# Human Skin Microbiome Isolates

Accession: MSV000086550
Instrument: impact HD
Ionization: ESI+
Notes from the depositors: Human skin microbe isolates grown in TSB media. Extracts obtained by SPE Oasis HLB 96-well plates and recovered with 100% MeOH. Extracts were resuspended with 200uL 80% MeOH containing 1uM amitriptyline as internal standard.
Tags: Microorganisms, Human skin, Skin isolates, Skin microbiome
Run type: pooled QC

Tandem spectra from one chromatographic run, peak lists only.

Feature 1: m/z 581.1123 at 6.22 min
peak_mz	relative abundance
136.976	20
147.043	13
149.022	33
167.034	29
211.003	15
223.045	10
225.028	12
239.081	12
281.039	37
299.050	100
300.050	22
301.047	17
326.954	15
344.966	23
359.019	12
415.028	19
467.100	23
468.100	13
541.118	83
542.118	41
543.118	31
544.118	11

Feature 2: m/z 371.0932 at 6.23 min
peak_mz	relative abundance
73.014	27
91.028	10
149.021	12
167.035	10
169.013	7
225.027	8
250.954	6
265.006	6
266.985	49
267.986	9
268.965	34
269.968	8
270.961	5
281.039	15
283.017	16
284.997	100
285.997	20
286.994	12
299.049	41
300.048	8
301.050	5
303.009	10

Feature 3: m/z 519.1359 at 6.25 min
peak_mz	relative abundance
73.014	11
91.028	14
147.043	22
149.022	43
167.035	44
184.871	11
225.026	22
281.038	53
282.037	22
283.020	16
285.017	11
299.050	100
300.048	42
301.048	8
301.202	25
326.955	21
344.968	41
359.023	19
360.025	8
516.338	9
516.391	40
517.395	10

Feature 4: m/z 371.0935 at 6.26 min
peak_mz	relative abundance
73.014	32
91.028	14
149.022	17
150.021	9
167.034	7
169.013	9
225.028	8
250.951	7
265.005	10
266.988	47
268.967	35
269.962	11
281.037	16
283.022	20
284.026	6
284.998	100
285.997	19
286.990	7
299.050	43
300.049	10
303.009	11
368.414	9

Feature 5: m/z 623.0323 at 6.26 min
peak_mz	relative abundance
125.966	4
245.924	4
269.924	5
289.931	7
290.917	4
331.943	11
351.952	10
353.948	6
373.956	4
393.964	23
395.962	5
413.970	14
415.966	14
455.983	20
457.979	6
475.990	20
477.985	38
540.005	100
541.004	9
558.015	27
559.127	7
623.032	90

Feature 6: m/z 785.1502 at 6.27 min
peak_mz	relative abundance
184.053	4
214.950	2
785.150	100

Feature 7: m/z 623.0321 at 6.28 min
peak_mz	relative abundance
269.925	7
287.935	7
289.931	9
290.917	7
329.950	5
331.944	15
351.951	12
352.936	4
353.947	5
373.957	5
393.964	27
395.959	5
413.971	17
415.965	14
455.982	24
457.980	7
475.990	24
477.985	42
540.004	100
541.008	10
558.015	34
623.032	91

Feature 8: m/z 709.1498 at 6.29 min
peak_mz	relative abundance
200.935	1
223.045	1
225.025	1
299.050	1
355.061	1
357.055	2
519.253	1
559.132	3
560.132	1
561.121	2
562.123	1
707.172	2
709.151	100

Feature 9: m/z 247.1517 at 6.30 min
peak_mz	relative abundance
83.028	5
107.033	8
120.055	13
124.061	100
148.064	30
153.043	4
154.049	7
165.094	15

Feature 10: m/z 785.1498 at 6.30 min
peak_mz	relative abundance
184.053	7
214.948	3
783.177	3
785.149	100

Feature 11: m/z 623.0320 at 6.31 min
peak_mz	relative abundance
269.923	7
287.934	6
289.932	9
290.916	6
291.925	5
309.941	5
329.949	6
331.943	15
333.938	5
351.951	12
353.949	5
393.963	27
413.970	18
415.967	14
455.983	21
457.978	7
475.990	24
477.985	38
540.004	100
541.005	10
558.015	33
623.031	93

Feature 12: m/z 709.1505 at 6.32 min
peak_mz	relative abundance
184.871	1
214.947	1
223.045	1
284.994	1
299.055	1
301.049	1
355.059	1
356.072	1
357.060	1
361.023	1
519.260	1
559.131	1
560.138	1
561.134	1
692.138	1
707.181	2
709.150	100

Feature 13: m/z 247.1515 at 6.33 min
peak_mz	relative abundance
107.033	13
124.061	100
125.062	5
148.064	29
154.056	6
165.093	9
189.093	3

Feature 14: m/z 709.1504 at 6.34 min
peak_mz	relative abundance
214.952	1
223.049	1
227.028	1
299.047	1
355.059	1
356.063	1
357.059	1
358.058	1
559.132	1
560.132	1
707.181	2
709.150	100

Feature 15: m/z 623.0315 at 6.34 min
peak_mz	relative abundance
269.925	4
287.935	5
289.931	7
290.917	4
291.924	4
329.947	5
331.943	11
333.940	4
351.951	9
373.954	4
393.963	20
395.958	4
413.970	15
415.967	14
455.981	17
457.978	6
475.991	18
477.985	34
540.004	91
541.005	10
558.015	32
623.031	100

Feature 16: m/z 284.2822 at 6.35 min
peak_mz	relative abundance
69.038	5
88.045	16
95.054	4
102.063	8
172.148	3
284.283	100

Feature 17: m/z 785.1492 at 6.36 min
peak_mz	relative abundance
184.056	2
210.999	2
226.938	1
230.923	2
357.061	3
359.046	2
381.294	2
785.149	100

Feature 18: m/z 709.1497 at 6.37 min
peak_mz	relative abundance
200.934	1
214.951	1
223.045	1
228.968	1
299.055	1
300.053	1
356.060	1
357.059	2
361.022	1
431.078	1
559.138	1
560.133	1
691.135	1
692.141	1
693.137	1
705.515	1
707.185	3
709.149	100

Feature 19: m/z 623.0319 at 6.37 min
peak_mz	relative abundance
125.965	4
287.935	4
289.931	8
291.927	4
311.935	4
329.949	5
331.944	13
349.955	4
351.951	9
353.945	5
373.957	5
393.964	23
413.969	16
415.966	13
455.983	18
457.978	7
475.990	22
477.985	41
540.003	100
541.006	9
558.014	33
623.031	92

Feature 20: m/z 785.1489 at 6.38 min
peak_mz	relative abundance
184.052	5
211.002	2
783.170	3
785.148	100

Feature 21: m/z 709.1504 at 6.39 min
peak_mz	relative abundance
214.955	1
224.048	1
301.051	1
351.268	1
355.062	2
551.324	1
559.129	1
607.400	1
693.141	1
705.516	2
706.518	2
707.170	2
707.460	1
707.516	1
709.150	100

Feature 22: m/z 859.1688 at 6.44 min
peak_mz	relative abundance
172.964	2
200.935	2
214.951	2
283.003	3
859.171	100

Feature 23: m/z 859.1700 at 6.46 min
peak_mz	relative abundance
857.199	2
859.169	100

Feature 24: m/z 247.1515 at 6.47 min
peak_mz	relative abundance
83.029	5
107.032	13
120.055	8
121.061	4
124.061	100
125.064	4
148.062	14
154.054	7
165.092	8

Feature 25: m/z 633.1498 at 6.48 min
peak_mz	relative abundance
223.048	1
224.048	1
268.983	1
284.996	1
285.996	1
286.993	1
299.051	1
301.046	1
355.057	2
356.065	1
357.062	3
358.056	1
359.019	1
371.089	1
431.079	1
631.475	2
633.151	100

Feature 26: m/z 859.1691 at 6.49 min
peak_mz	relative abundance
519.254	5
633.160	13
634.152	5
635.149	10
656.134	4
657.135	4
677.118	4
859.170	100

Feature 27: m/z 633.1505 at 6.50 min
peak_mz	relative abundance
223.046	2
224.047	1
225.034	1
227.024	1
284.997	1
285.998	1
286.997	1
299.052	1
300.050	1
301.048	1
355.061	2
356.063	2
357.058	4
358.059	1
361.020	1
373.090	1
633.150	100

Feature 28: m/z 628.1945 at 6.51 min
peak_mz	relative abundance
73.015	10
149.022	7
167.034	7
207.014	7
223.047	53
224.047	12
225.027	32
266.985	13
281.038	15
284.997	41
285.998	10
299.050	55
300.051	14
301.048	7
341.008	9
355.061	100
356.061	35
357.059	19
359.020	25
360.021	8
371.093	16
429.083	8

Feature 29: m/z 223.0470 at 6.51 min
peak_mz	relative abundance
73.014	4
91.028	3
132.989	4
151.001	9
169.013	8
189.005	3
190.982	79
191.983	9
192.980	7
196.955	4
207.014	55
208.016	7
208.994	100
209.996	12
210.990	7
214.969	6

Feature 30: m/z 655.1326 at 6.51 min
peak_mz	relative abundance
136.977	17
149.021	8
211.001	70
212.005	7
239.078	8
284.999	10
285.025	27
355.062	31
359.048	8
393.077	9
433.073	12
467.097	100
468.096	62
469.096	26
519.261	11
541.118	84
542.118	48
543.120	32
615.138	30
616.140	11
617.140	8
655.131	17

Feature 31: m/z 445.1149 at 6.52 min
peak_mz	relative abundance
73.014	39
91.028	9
147.042	41
149.022	75
150.023	11
167.034	66
207.015	16
225.027	64
226.027	21
227.027	11
284.998	9
299.049	12
324.976	27
325.981	10
326.976	9
341.009	44
342.007	14
342.990	35
343.987	13
359.020	100
360.022	25
361.019	18

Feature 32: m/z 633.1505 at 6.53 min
peak_mz	relative abundance
73.015	1
223.047	2
224.048	1
225.029	1
225.042	1
227.026	1
266.985	1
281.038	1
283.036	1
284.997	2
285.997	1
286.995	2
299.050	2
300.051	1
301.048	2
355.060	2
356.062	2
357.059	4
358.059	1
360.020	1
361.016	1
633.150	100

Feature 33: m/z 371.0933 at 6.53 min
peak_mz	relative abundance
73.014	24
91.027	9
149.022	9
167.034	13
169.014	6
225.026	6
250.951	6
265.006	7
266.986	49
267.986	10
268.966	37
269.964	8
281.038	17
283.018	17
284.998	100
285.997	21
286.994	14
299.050	48
300.051	9
301.046	7
303.009	9
355.060	5

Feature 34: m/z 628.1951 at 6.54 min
peak_mz	relative abundance
73.014	8
149.022	8
167.034	8
223.047	53
224.048	11
225.027	30
266.985	13
281.038	16
284.997	44
285.998	12
299.050	52
300.050	13
301.048	7
341.009	8
355.061	100
356.062	37
357.059	21
359.019	25
360.021	8
371.093	16
372.093	6
429.083	8

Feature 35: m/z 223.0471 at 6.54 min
peak_mz	relative abundance
73.014	5
132.989	3
151.001	6
169.013	8
189.002	4
190.982	77
191.983	9
192.979	6
196.957	6
207.014	61
208.015	11
208.994	100
209.994	13
210.992	10
214.969	4

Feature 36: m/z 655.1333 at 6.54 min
peak_mz	relative abundance
136.977	12
211.002	57
212.001	9
239.080	10
284.999	11
285.025	23
299.050	13
355.060	21
359.047	10
393.075	8
433.069	8
467.098	100
468.098	44
469.096	27
541.119	70
542.118	43
543.116	22
544.116	12
615.139	23
616.141	16
617.139	9
655.131	18

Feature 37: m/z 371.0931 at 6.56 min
peak_mz	relative abundance
73.014	26
91.027	7
149.022	11
167.034	9
169.013	4
225.026	5
250.952	5
265.006	5
266.986	46
267.986	9
268.966	35
269.965	8
281.038	13
283.018	14
284.997	100
285.997	18
286.995	13
299.050	41
300.050	10
301.048	5
303.010	8
355.060	6

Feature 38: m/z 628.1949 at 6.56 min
peak_mz	relative abundance
73.014	9
149.021	8
167.034	6
207.014	7
223.047	52
224.048	10
225.027	29
266.985	14
281.038	16
284.997	45
285.997	12
299.050	48
300.051	15
301.048	8
341.008	9
355.061	100
356.062	36
357.059	21
359.020	24
360.021	9
371.093	16
429.082	7

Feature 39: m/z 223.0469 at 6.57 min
peak_mz	relative abundance
73.014	5
132.988	4
151.001	7
169.014	10
178.944	3
189.003	3
190.982	69
191.982	7
192.979	6
196.957	7
207.014	58
208.014	8
208.994	100
209.994	13
210.992	9
214.968	5

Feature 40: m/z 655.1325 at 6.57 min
peak_mz	relative abundance
136.976	15
211.002	62
212.003	10
239.078	10
284.998	11
285.026	25
299.050	12
355.060	22
359.047	8
433.070	8
467.097	100
468.098	44
469.095	21
470.097	6
541.119	73
542.120	37
543.117	23
544.115	7
615.139	21
616.138	15
617.135	9
655.131	17

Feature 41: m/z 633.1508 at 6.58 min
peak_mz	relative abundance
73.014	1
223.047	3
224.047	1
225.032	2
226.029	1
227.023	1
266.984	1
281.038	1
283.038	1
284.997	2
285.997	1
286.995	1
299.051	2
300.051	1
301.049	2
355.060	2
356.061	2
357.059	5
358.059	1
359.019	1
361.018	1
633.150	100

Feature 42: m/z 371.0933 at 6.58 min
peak_mz	relative abundance
73.014	24
91.027	9
149.022	13
167.034	11
225.026	7
250.954	7
265.007	6
266.985	48
267.985	10
268.966	35
269.965	7
270.961	5
281.037	16
282.039	4
283.018	13
284.998	100
285.998	21
286.995	16
299.049	44
300.051	10
301.047	7
303.008	9

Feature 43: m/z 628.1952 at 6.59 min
peak_mz	relative abundance
73.014	9
167.034	7
207.014	8
223.047	55
224.048	12
225.027	32
226.027	7
266.986	16
281.039	18
284.997	48
285.998	13
299.050	55
300.051	16
301.048	8
341.008	10
355.061	100
356.062	36
357.059	22
359.020	27
360.020	10
371.093	16
429.082	9

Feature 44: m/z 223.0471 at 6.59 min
peak_mz	relative abundance
73.014	5
132.988	3
151.002	6
164.964	4
169.014	11
189.002	5
190.982	67
191.983	9
192.978	4
194.976	4
196.957	7
207.014	57
208.014	8
208.994	100
209.995	12
210.991	9
214.969	4

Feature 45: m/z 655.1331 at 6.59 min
peak_mz	relative abundance
136.976	17
211.002	81
212.001	8
239.080	11
284.999	17
285.025	26
299.051	10
355.062	26
356.061	8
357.060	8
359.046	12
467.096	100
468.097	52
469.097	31
541.120	96
542.118	50
543.115	25
544.124	10
615.141	23
616.139	16
617.135	9
655.131	18

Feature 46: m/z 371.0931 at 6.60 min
peak_mz	relative abundance
73.014	31
91.029	9
149.021	15
167.035	9
169.016	8
225.026	8
250.952	10
265.009	6
266.984	43
267.988	12
268.967	38
269.966	15
270.961	5
281.040	15
283.017	18
284.997	100
285.998	20
286.996	16
299.051	39
300.050	9
303.008	8
355.062	5

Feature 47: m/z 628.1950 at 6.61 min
peak_mz	relative abundance
73.014	9
149.022	9
167.035	9
207.015	8
223.047	60
224.048	11
225.027	32
266.986	14
281.038	17
284.997	50
285.998	13
286.994	8
299.050	54
300.050	17
301.049	11
341.009	8
355.061	100
356.061	32
357.059	21
359.019	29
360.020	9
371.093	15

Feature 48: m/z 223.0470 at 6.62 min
peak_mz	relative abundance
151.001	12
164.965	8
169.014	12
170.991	8
176.966	6
180.959	6
190.982	79
191.981	12
192.983	7
196.956	14
207.015	53
208.011	6
208.994	100
209.994	24
210.990	15
212.987	5

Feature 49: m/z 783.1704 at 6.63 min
peak_mz	relative abundance
172.957	1
184.054	1
223.047	1
225.030	1
299.049	1
300.050	1
301.044	1
355.060	2
356.064	2
357.058	2
359.021	1
361.020	1
431.078	1
633.151	5
634.150	4
635.144	2
636.159	1
781.188	1
783.169	100

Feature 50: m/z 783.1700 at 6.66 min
peak_mz	relative abundance
184.054	1
223.046	1
225.030	1
299.050	1
301.043	1
355.062	1
356.064	1
357.060	1
359.024	1
361.016	1
633.149	2
634.153	1
635.146	1
781.192	1
783.170	100

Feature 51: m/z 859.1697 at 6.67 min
peak_mz	relative abundance
174.931	1
184.868	1
211.003	1
285.028	4
355.059	1
359.022	2
601.090	1
633.144	1
675.105	3
676.113	1
841.148	1
857.190	2
857.472	1
859.169	100

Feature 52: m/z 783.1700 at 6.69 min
peak_mz	relative abundance
184.053	1
223.045	1
299.048	1
355.062	1
356.060	1
357.059	1
359.016	1
361.014	1
633.151	1
634.146	1
781.201	2
783.169	100

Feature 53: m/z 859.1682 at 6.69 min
peak_mz	relative abundance
184.869	1
223.048	1
285.023	3
298.066	1
345.150	1
359.023	1
601.085	4
602.093	1
675.108	3
677.106	1
749.120	1
823.156	1
841.184	1
857.182	3
859.170	100

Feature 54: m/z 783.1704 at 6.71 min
peak_mz	relative abundance
184.049	1
184.868	1
355.060	1
356.060	1
357.065	1
358.058	1
359.024	1
361.020	1
413.259	1
431.080	1
633.148	1
634.161	1
781.198	4
783.170	100

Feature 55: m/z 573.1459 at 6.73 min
peak_mz	relative abundance
184.868	4
214.950	2
223.049	3
237.064	7
238.066	3
239.064	4
281.041	2
282.038	2
283.039	2
285.000	2
286.996	2
299.050	2
301.049	2
355.061	2
356.060	2
357.065	2
358.060	2
413.264	2
515.434	2
519.249	3
571.416	3
573.145	100

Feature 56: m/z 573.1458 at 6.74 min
peak_mz	relative abundance
90.948	2
184.869	4
223.047	4
225.045	2
226.023	2
226.858	1
237.064	5
238.064	2
239.058	2
281.043	2
283.034	1
284.997	2
299.052	3
300.049	3
301.054	4
355.063	1
356.057	2
357.060	3
358.056	1
361.012	1
519.253	1
573.145	100

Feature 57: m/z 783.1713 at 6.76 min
peak_mz	relative abundance
184.050	5
184.869	7
393.293	6
413.265	10
414.274	5
498.384	8
633.148	10
634.153	7
780.043	4
781.192	21
781.519	4
783.167	100

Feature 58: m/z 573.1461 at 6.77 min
peak_mz	relative abundance
104.963	2
167.037	1
175.014	2
184.869	2
214.954	1
225.025	1
225.048	3
237.065	3
238.063	2
239.065	2
266.984	1
285.999	2
286.996	2
299.057	2
300.051	1
301.048	2
346.781	2
346.971	1
357.055	2
571.215	2
571.418	2
573.146	100

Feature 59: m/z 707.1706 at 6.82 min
peak_mz	relative abundance
223.047	1
224.049	1
225.043	1
284.997	1
286.994	1
299.051	1
300.050	1
301.049	1
355.061	2
356.062	1
357.058	3
358.059	1
359.021	1
360.020	1
361.018	1
373.089	1
431.083	1
707.171	100

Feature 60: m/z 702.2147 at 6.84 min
peak_mz	relative abundance
73.015	8
149.022	10
167.034	10
223.047	45
224.048	9
225.028	18
266.986	10
281.039	15
284.998	33
285.999	9
297.071	8
299.050	50
300.050	13
341.008	17
355.061	100
356.062	35
357.060	21
359.019	43
360.021	16
361.017	8
371.093	20
429.082	20

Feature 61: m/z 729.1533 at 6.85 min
peak_mz	relative abundance
136.976	5
211.002	11
285.026	56
286.027	12
287.024	6
359.048	12
360.046	3
393.078	3
467.097	100
468.098	47
469.096	26
470.096	7
541.118	82
542.120	44
543.117	26
544.116	9
615.140	7
616.142	4
685.437	17
686.440	9
729.152	7

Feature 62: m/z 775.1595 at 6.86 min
peak_mz	relative abundance
211.002	10
285.026	61
286.026	13
287.023	7
359.048	12
467.098	88
468.099	38
469.095	25
470.096	7
541.118	69
542.119	39
543.117	23
544.117	7
615.140	6
707.170	100
708.171	69
709.169	54
710.169	22
711.166	7
729.154	24
730.153	16
731.153	14

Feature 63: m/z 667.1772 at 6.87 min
peak_mz	relative abundance
73.014	14
147.042	7
149.022	25
167.034	20
221.068	11
225.026	30
226.028	6
239.080	24
266.985	9
284.997	23
299.051	19
341.009	34
342.008	10
343.000	8
355.061	27
356.062	8
359.019	100
360.020	34
361.019	19
418.987	6
429.082	18
430.083	7
